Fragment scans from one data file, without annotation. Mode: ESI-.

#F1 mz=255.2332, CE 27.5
255.233|100.00 69.501|2.40

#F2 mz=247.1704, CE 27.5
247.170|100.00 184.002|1.10 220.171|0.80 231.139|0.50

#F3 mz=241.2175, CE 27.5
241.217|100.00 69.452|1.70

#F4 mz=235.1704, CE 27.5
235.170|100.00 59.014|2.10 69.732|1.30

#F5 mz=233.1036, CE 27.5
233.104|100.00 217.072|99.22 149.010|71.78 74.991|8.10 134.994|7.80 218.074|4.70

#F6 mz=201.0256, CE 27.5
59.014|100.00 201.026|12.81 157.036|5.30

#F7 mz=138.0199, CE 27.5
138.020|100.00 108.022|74.90 109.025|3.20

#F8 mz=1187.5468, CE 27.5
112.986|100.00

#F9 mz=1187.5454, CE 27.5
112.986|100.00

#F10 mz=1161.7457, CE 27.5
425.306|100.00 391.301|43.09 277.217|33.30 209.118|25.00 469.296|19.70 191.144|10.40 426.310|7.40 227.129|4.20

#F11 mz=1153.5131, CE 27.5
96.960|100.00 79.957|12.90

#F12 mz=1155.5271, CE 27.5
96.960|100.00 79.957|12.70

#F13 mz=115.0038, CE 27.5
71.014|100.00 115.004|8.30 71.289|4.80

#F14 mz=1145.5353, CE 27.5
88.988|100.00 893.492|7.30 89.024|4.60

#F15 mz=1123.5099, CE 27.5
925.481|100.00 1123.511|31.40 926.483|11.90 907.472|11.50 101.023|7.70 131.035|6.00 85.029|5.80 96.960|4.00

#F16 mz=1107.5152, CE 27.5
1107.514|100.00 909.486|86.52 1071.538|32.20 847.484|15.10 910.490|11.30 101.027|10.20 747.435|7.40 131.038|6.20
85.032|6.10 1072.545|5.60 685.432|4.40 113.027|4.20 89.027|3.50

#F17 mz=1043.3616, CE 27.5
449.203|100.00 269.140|27.71 593.151|16.70 284.033|13.50 209.118|12.10 255.030|10.30 207.139|5.50 450.207|5.30
89.025|5.20 225.150|5.20 285.040|5.10 227.035|4.00

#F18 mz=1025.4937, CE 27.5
112.986|100.00 135.045|6.70 191.057|6.70 114.934|5.70

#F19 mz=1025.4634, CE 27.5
96.960|100.00 79.957|6.90 78.959|4.60

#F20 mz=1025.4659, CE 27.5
96.960|100.00 79.957|7.50 78.959|4.00

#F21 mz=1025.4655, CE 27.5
96.960|100.00 79.957|7.40

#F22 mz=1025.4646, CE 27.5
96.960|100.00 79.957|7.30 78.959|4.20

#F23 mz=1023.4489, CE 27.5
96.960|100.00 79.957|7.30 78.959|5.70

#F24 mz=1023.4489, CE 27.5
96.960|100.00 79.957|6.90 78.959|5.80

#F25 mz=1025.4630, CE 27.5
96.960|100.00 79.957|7.10 78.959|4.70

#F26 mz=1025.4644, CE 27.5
96.960|100.00 79.957|7.10 78.959|5.10

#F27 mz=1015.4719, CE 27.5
88.988|100.00 89.025|4.80

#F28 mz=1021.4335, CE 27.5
96.960|100.00 79.957|6.60

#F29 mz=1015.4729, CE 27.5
88.988|100.00 89.024|7.90 925.481|6.30

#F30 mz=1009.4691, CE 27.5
96.960|100.00 79.957|6.70

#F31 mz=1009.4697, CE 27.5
96.960|100.00 79.957|7.20

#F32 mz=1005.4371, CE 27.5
96.960|100.00 79.957|6.10

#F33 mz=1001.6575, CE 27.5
453.338|100.00 487.345|35.01 96.960|29.59 441.337|17.30 469.333|13.90 407.333|8.30 451.322|8.30 454.341|7.20
486.331|4.90 391.302|4.00 405.315|4.00

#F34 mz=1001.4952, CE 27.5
88.988|100.00 89.024|10.70

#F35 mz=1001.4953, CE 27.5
88.988|100.00 89.025|9.30

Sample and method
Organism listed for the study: Ilex latifolia
MS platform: Q Exactive
Dataset: Reference metabolome of Ilex latifolia, several tissues, redundant spectra removed
